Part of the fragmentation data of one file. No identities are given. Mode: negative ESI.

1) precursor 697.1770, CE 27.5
59.0125(999) 121.0284(22)

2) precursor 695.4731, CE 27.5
59.0124(56) 61.9871(20) 163.1119(27) 165.1272(49)
209.1546(27) 223.1333(31) 247.2059(77) 291.1633(22)
291.1966(553) 292.1996(55) 309.1768(40) 309.2068(999)
310.2105(95) 385.1267(37)

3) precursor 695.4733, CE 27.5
59.0125(91) 61.9868(40) 111.0805(181) 169.1225(84)
171.1015(43) 197.1175(768) 198.1205(49) 199.1329(24)
211.1333(96) 263.2009(29) 291.1965(154) 309.2071(999)
310.2101(106) 311.2230(173)

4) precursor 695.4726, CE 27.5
59.0125(490) 61.9870(206) 111.0803(106) 115.0026(63)
162.0350(55) 171.1016(83) 175.0235(106) 197.1177(637)
211.1346(87) 291.1967(112) 309.2068(999) 310.2099(95)
311.2223(128) 676.6935(52)

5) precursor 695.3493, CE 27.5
59.0125(200) 71.0126(137) 85.0282(54) 89.0231(112)
101.0233(89) 113.0232(61) 209.1543(69) 353.2327(95)
371.2436(168) 389.1811(83) 515.2859(493) 516.2878(74)
533.2966(999) 534.3007(140)

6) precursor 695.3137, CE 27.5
59.0125(417) 61.9870(65) 71.0125(228) 73.0281(42)
83.0126(39) 85.0282(75) 89.0232(102) 101.0232(140)
113.0234(62) 429.2497(42) 447.2596(107) 489.2709(67)
651.3232(999) 652.3267(173)

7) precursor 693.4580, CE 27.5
59.0125(999) 277.2171(140)

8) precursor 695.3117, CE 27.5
59.0125(999) 78.9578(100) 695.3102(381)

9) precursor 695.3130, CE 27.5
59.0125(393) 61.9870(121) 71.0125(223) 73.0282(51)
85.0284(68) 89.0231(116) 101.0232(118) 113.0233(64)
119.0338(36) 429.2480(47) 447.2592(95) 489.2700(69)
651.3230(999) 652.3246(149)

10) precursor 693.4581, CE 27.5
59.0125(999) 277.2171(90)

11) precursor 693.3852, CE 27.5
59.0125(999) 71.0125(29) 591.3534(31) 633.3641(48)

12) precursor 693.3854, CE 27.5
59.0125(999) 61.9870(29) 71.0126(63) 73.0283(25)
85.0283(30) 101.0232(38) 113.0232(30) 161.0444(22)
313.0783(22) 573.3427(59) 591.3538(78) 633.3636(78)

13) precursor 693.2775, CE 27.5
122.0600(501) 150.0550(999) 176.1074(809) 230.0455(608)
244.0613(968) 245.0684(428) 246.0770(754) 259.0723(700)
261.0879(916) 288.0512(424) 315.0988(577) 599.2515(440)
617.2623(838) 661.2512(588)

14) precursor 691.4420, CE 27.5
59.0124(999) 277.2169(176) 278.2191(22)

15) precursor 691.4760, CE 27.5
70.9149(22) 81.0332(78) 83.0490(239) 98.0236(259)
125.0716(18) 207.1495(17) 224.1760(43) 225.1606(120)
451.3291(92) 465.3124(18) 578.3932(51) 595.4174(20)
673.4658(112) 691.4763(999)

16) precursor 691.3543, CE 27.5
59.0125(215) 71.0125(128) 89.0231(109) 101.0232(96)
113.0234(44) 119.0337(35) 125.0232(33) 195.1383(76)
223.1334(59) 275.2015(40) 293.2121(999) 294.2151(94)
397.1347(225) 415.1455(258)

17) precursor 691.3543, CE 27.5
59.0125(266) 71.0125(133) 89.0231(117) 101.0232(113)
113.0233(57) 119.0338(35) 125.0232(35) 195.1383(78)
223.1335(64) 275.2018(42) 293.2121(999) 294.2156(89)
397.1347(222) 415.1454(265)

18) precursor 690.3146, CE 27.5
109.0396(999) 116.0706(63) 119.0240(32) 135.0189(33)
188.0709(83) 211.1332(33) 229.1438(30) 239.0825(59)
256.1083(36) 274.1077(43) 298.1200(118) 391.1887(37)
573.2359(64) 690.3145(620)

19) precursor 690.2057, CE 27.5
61.9870(105) 481.1506(44) 495.1666(123) 496.1709(32)
536.1705(29) 551.1938(324) 552.1963(105) 554.1969(45)
572.1534(28) 595.1868(40) 627.2094(999) 628.2122(319)
629.2102(26) 630.2117(138)

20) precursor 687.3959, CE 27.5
59.0125(181) 71.0125(170) 89.0232(683) 101.0232(61)
113.0233(58) 150.0676(259) 163.0755(74) 164.0830(42)
179.1071(106) 434.3033(44) 435.3108(101) 479.3380(40)
525.3421(82) 687.3954(999)

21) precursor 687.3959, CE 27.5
59.0126(89) 61.9870(52) 71.0126(111) 85.0283(28)
87.0075(33) 89.0232(693) 101.0232(32) 150.0677(184)
163.0759(47) 179.1070(60) 391.2852(142) 417.3004(34)
525.3439(50) 687.3968(999)

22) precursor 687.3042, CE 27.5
61.9869(84) 71.0126(95) 78.9845(73) 79.9560(136)
80.9639(813) 94.9796(170) 122.9748(39) 134.9750(65)
148.9906(79) 152.9852(70) 164.9852(131) 206.9959(41)
225.0066(165) 687.3047(999)

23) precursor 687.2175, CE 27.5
59.0124(59) 61.9870(92) 71.0125(114) 79.9561(101)
80.9639(505) 87.0076(65) 94.9796(131) 115.0027(80)
164.9854(108) 175.0241(73) 225.0070(254) 511.1856(214)
669.2069(69) 687.2169(999)

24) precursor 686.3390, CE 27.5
61.9870(999)

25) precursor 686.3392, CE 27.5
61.9870(999)

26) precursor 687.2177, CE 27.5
61.9870(89) 71.0125(111) 79.9560(138) 80.9639(530)
87.0076(76) 94.9796(121) 115.0024(70) 164.9855(111)
175.0238(67) 225.0069(211) 511.1854(209) 625.2180(68)
669.2048(87) 687.2158(999)

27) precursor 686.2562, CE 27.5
59.0125(166) 61.9870(223) 71.0125(127) 79.9559(62)
80.9639(126) 89.0231(78) 101.0231(60) 134.0601(114)
175.0241(60) 283.1086(157) 295.1082(69) 511.1867(59)
654.2325(60) 686.2566(999)

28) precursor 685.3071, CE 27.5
59.0125(449) 71.0125(220) 315.1964(196) 317.2106(184)
333.2067(193) 595.2756(223) 597.2910(403) 607.2757(999)
608.2775(184) 625.2862(247) 637.2860(668) 649.2855(301)
667.2968(585) 685.3051(775)

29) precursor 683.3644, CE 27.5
59.0125(495) 71.0125(122) 87.0074(49) 89.0232(62)
101.0232(81) 171.1017(285) 235.0813(89) 293.2123(145)
359.2591(81) 369.2420(103) 387.2538(380) 405.2640(233)
623.3429(999) 624.3465(194)

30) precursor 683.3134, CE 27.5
59.0125(443) 61.9870(284) 71.0125(464) 73.0283(260)
85.0282(215) 89.0231(155) 96.9588(182) 101.0232(452)
113.0230(166) 125.0234(164) 163.0606(402) 247.0818(160)
623.2905(999) 624.2940(162)

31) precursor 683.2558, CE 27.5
59.0125(999) 71.0126(625) 72.9919(71) 85.0283(100)
89.0231(737) 101.0232(286) 107.0493(51) 113.0233(228)
119.0340(267) 143.0341(51) 161.0445(63) 179.0553(173)
229.0861(79) 639.1953(67)

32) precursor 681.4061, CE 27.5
59.0125(491) 71.0125(397) 87.0075(98) 89.0232(318)
101.0232(298) 113.0232(148) 119.0338(114) 125.0234(128)
235.0819(148) 283.2640(999) 284.2675(109) 397.1347(913)
398.1385(86) 415.1455(340)

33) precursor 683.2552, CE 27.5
58.0046(40) 59.0125(901) 71.0125(685) 72.9918(51)
85.0281(97) 89.0231(999) 101.0232(296) 113.0233(282)
119.0339(404) 131.0339(69) 143.0340(121) 161.0446(129)
179.0553(699) 359.1489(41)

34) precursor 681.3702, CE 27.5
59.0125(122) 71.0125(128) 85.0282(50) 87.0075(74)
89.0231(39) 101.0232(67) 161.0444(50) 179.0552(300)
339.2536(57) 357.2643(227) 501.3068(447) 502.3099(65)
519.3171(999) 520.3203(160)

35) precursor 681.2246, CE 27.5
59.0125(529) 71.0125(928) 73.0281(483) 89.0232(431)
101.0233(999) 125.0234(561) 137.0234(557) 145.0497(440)
151.0390(710) 161.0447(754) 179.0553(606) 207.0517(623)
247.0823(427) 469.1557(427)

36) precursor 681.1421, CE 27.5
59.0125(139) 116.9274(437) 239.1288(125) 313.0715(124)
339.0502(225) 369.0609(465) 385.0557(128) 399.0719(190)
415.0659(172) 489.1043(254) 505.0981(571) 591.1349(999)
592.1422(145) 618.1458(194)

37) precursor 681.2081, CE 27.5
71.0125(167) 74.0234(377) 99.0550(212) 113.0055(957)
125.0345(135) 143.0452(231) 169.0246(158) 369.1202(217)
483.1339(156) 523.2047(881) 557.1917(999) 601.1824(189)
637.2187(298) 681.2105(323)

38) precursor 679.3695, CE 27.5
59.0124(95) 71.0125(141) 83.0126(55) 87.0075(292)
115.0025(723) 139.0024(85) 157.0132(173) 175.0239(999)
241.1444(54) 287.1502(66) 291.1964(65) 309.2070(61)
579.3533(239) 619.3481(132)

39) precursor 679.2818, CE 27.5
59.0125(349) 71.0125(443) 73.0282(122) 83.0126(86)
85.0282(174) 89.0232(148) 101.0232(431) 113.0233(180)
161.0448(130) 311.1502(117) 457.2077(299) 617.2601(116)
619.2603(999) 620.2640(177)

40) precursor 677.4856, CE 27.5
59.0125(488) 81.0333(60) 83.0489(141) 225.1606(44)
391.2954(78) 533.4069(23) 599.4502(21) 617.4646(999)
618.4683(218)

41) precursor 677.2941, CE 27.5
71.0124(98) 78.9577(450) 87.0076(213) 111.0075(97)
115.0024(346) 139.0023(92) 152.9949(757) 156.0053(272)
157.0132(363) 174.0160(419) 175.0239(999) 501.2629(465)
615.2942(113) 677.2953(103)

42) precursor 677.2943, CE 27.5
59.0125(107) 71.0125(142) 78.9577(564) 87.0076(314)
111.0078(116) 115.0027(437) 139.0028(123) 152.9949(999)
156.0052(254) 157.0134(394) 174.0161(335) 175.0240(913)
501.2618(397) 615.2928(133)

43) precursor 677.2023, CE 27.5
59.0124(58) 61.9868(44) 80.9638(40) 96.9586(39)
481.1516(141) 495.1682(38) 540.1637(58) 555.1873(213)
556.1932(67) 572.1536(70) 579.2853(59) 641.2244(295)
642.2292(49) 677.2017(999)

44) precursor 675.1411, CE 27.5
93.0334(448) 96.9590(999) 109.0283(309) 121.0285(322)
125.0233(604) 137.0232(465) 149.0231(374) 153.0183(457)
165.0187(346) 177.0181(287) 191.0340(285) 193.0135(276)
219.0287(277) 479.1050(376)

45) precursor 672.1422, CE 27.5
130.0865(255) 133.0284(72) 172.0970(304) 298.0487(86)
311.0553(65) 312.0647(93) 339.0517(75) 369.0608(414)
399.0720(320) 429.0836(86) 489.1044(129) 609.1461(999)
609.2419(71) 610.1479(124)

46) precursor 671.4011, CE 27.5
61.9870(54) 149.0596(48) 150.0677(419) 163.0758(95)
164.0831(60) 178.0987(26) 179.1069(126) 329.2353(48)
448.3184(90) 463.3425(123) 508.3384(31) 509.3479(328)
510.3528(53) 671.4008(999)

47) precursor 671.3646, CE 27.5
59.0125(90) 61.9871(58) 71.0125(40) 136.0520(283)
149.0598(52) 150.0679(32) 165.0912(248) 321.2057(37)
343.2121(53) 350.2085(36) 463.3065(72) 509.3113(239)
510.3138(39) 671.3646(999)

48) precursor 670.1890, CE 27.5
58.0285(82) 59.0125(778) 70.0285(49) 74.0234(489)
98.0236(114) 116.0344(79) 116.0495(193) 147.0442(236)
158.0607(52) 203.0820(403) 245.0927(999) 246.0965(84)
276.0874(128) 336.1079(70)

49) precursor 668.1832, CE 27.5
59.0125(457) 61.9870(999) 71.0125(213) 73.0281(210)
83.0126(82) 101.0232(293) 113.0233(101) 161.0446(76)
281.0820(138) 309.0767(513) 323.0927(118) 324.1004(298)
339.1235(951) 340.1265(101)

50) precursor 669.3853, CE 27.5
59.0125(75) 149.0598(63) 150.0676(481) 163.0755(108)
164.0832(64) 178.0996(32) 179.1070(145) 327.2172(61)
446.3030(92) 461.3270(117) 506.3251(30) 507.3320(315)
508.3365(48) 669.3854(999)

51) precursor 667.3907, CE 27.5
59.0125(399) 71.0125(377) 85.0281(85) 87.0074(86)
89.0231(304) 101.0232(309) 113.0232(162) 119.0338(92)
125.0234(137) 235.0817(146) 269.2483(999) 270.2518(91)
397.1345(849) 415.1453(327)

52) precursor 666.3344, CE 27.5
61.9870(999)

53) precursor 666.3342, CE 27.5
61.9870(999)

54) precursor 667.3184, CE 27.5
59.0125(534) 61.9871(188) 71.0126(355) 87.0075(175)
89.0231(183) 101.0231(210) 161.0446(203) 179.0554(492)
209.1177(305) 257.2118(229) 397.1343(370) 401.2543(218)
419.2647(604) 461.2756(999)

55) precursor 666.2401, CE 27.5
58.0285(137) 70.0287(45) 72.0074(26) 91.0542(26)
147.0443(282) 164.0708(640) 165.0747(22) 206.0816(999)
207.0852(47) 349.1965(25) 462.8376(20)

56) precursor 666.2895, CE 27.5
78.9577(999) 96.9684(63) 152.9949(237) 156.0054(32)
171.0054(217) 174.0164(70) 492.2729(307) 493.2754(42)
530.2526(59) 548.2630(58) 586.2797(40) 630.2676(58)
648.2778(103) 666.2888(161)

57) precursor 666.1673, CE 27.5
87.0076(180) 88.9869(461) 125.0235(175) 137.0235(239)
153.0181(189) 179.0342(202) 191.0339(164) 209.0447(203)
219.0294(194) 235.0239(204) 343.0453(212) 546.1246(387)
648.1552(194) 666.1703(999)

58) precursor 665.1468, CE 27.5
133.0285(131) 257.0455(90) 275.0560(77) 285.0404(574)
297.0402(269) 299.0544(80) 301.0354(256) 309.0399(178)
311.0560(69) 327.0503(375) 337.0342(85) 411.0715(999)
412.0764(160) 575.1409(275)

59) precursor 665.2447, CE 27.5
59.0125(848) 71.0125(364) 73.0281(355) 85.0282(160)
89.0231(306) 101.0232(684) 103.0388(348) 163.0602(889)
205.0709(295) 263.0707(172) 281.0816(324) 309.0768(999)
324.0999(426) 339.1235(982)

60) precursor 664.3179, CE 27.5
61.9870(999)

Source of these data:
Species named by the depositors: Passiflora edulis
MS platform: Q Exactive
Data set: Reference metabolome of Passiflora edulis, several tissues, redundant spectra removed
